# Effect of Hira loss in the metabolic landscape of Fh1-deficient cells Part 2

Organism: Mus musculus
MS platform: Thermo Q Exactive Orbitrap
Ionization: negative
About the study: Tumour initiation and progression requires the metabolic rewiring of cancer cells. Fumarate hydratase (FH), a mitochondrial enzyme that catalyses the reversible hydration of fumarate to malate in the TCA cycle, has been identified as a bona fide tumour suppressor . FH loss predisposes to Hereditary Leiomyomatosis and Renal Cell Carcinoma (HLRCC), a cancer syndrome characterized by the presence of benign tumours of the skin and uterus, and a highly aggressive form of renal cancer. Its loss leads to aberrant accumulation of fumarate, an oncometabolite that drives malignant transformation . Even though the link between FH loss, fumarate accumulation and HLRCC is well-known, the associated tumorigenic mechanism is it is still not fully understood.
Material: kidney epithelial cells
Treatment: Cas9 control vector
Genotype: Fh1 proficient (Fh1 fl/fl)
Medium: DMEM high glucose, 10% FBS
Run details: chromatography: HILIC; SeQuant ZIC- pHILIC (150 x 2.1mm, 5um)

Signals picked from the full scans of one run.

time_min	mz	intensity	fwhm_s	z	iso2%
13.29	187.025	1.1e5	9	-	-
13.29	112.999	1.1e5	322	-	-
13.29	194.906	9.2e4	23	-	-
13.31	98.025	7.6e5	18	1	-
13.31	370.979	7.5e5	13	1	-
13.31	289.068	3.6e5	8	1	-
13.31	387.047	1.1e5	9	-	-
13.31	475.061	8.6e4	8	-	-
13.33	117.019	7.9e5	37	-	-
13.33	314.906	5.8e5	23	-	-
13.33	387.034	1.4e5	8	-	-
13.33	110.025	1.3e5	282	-	-
13.33	191.129	1.1e5	277	-	-
13.33	630.819	9.1e4	21	-	-
13.35	88.040	4.1e5	18	-	-
13.35	219.164	1.0e5	43	-	-
13.35	807.100	1.0e5	10	-	-
13.37	305.069	9.5e5	9	2	-
13.37	709.123	4.0e5	10	1	14
13.37	633.128	1.0e5	8	-	-
13.37	842.062	9.4e4	10	-	-
13.37	731.105	9.3e4	10	-	-
13.39	89.024	1.1e6	33	-	-
13.39	138.971	9.6e5	5	-	-
13.39	744.085	9.2e5	10	1	9
13.39	371.538	8.6e5	11	2	-
13.39	73.029	8.5e5	26	-	-
13.39	588.075	5.9e5	9	1	-
13.39	101.024	4.2e5	34	-	-
13.39	186.965	1.9e5	8	-	-
13.39	532.843	1.2e5	24	-	-
13.41	216.928	5.3e5	24	-	-
13.41	275.089	2.4e5	9	-	-
13.43	94.981	1.1e6	11	-	-
13.43	434.865	1.4e5	20	-	-
13.43	219.166	9.7e4	11	-	-
13.43	238.911	8.3e4	15	-	-
13.45	336.888	1.5e5	19	-	-
13.45	504.012	1.3e5	23	-	-
13.45	205.035	1.2e5	14	-	-
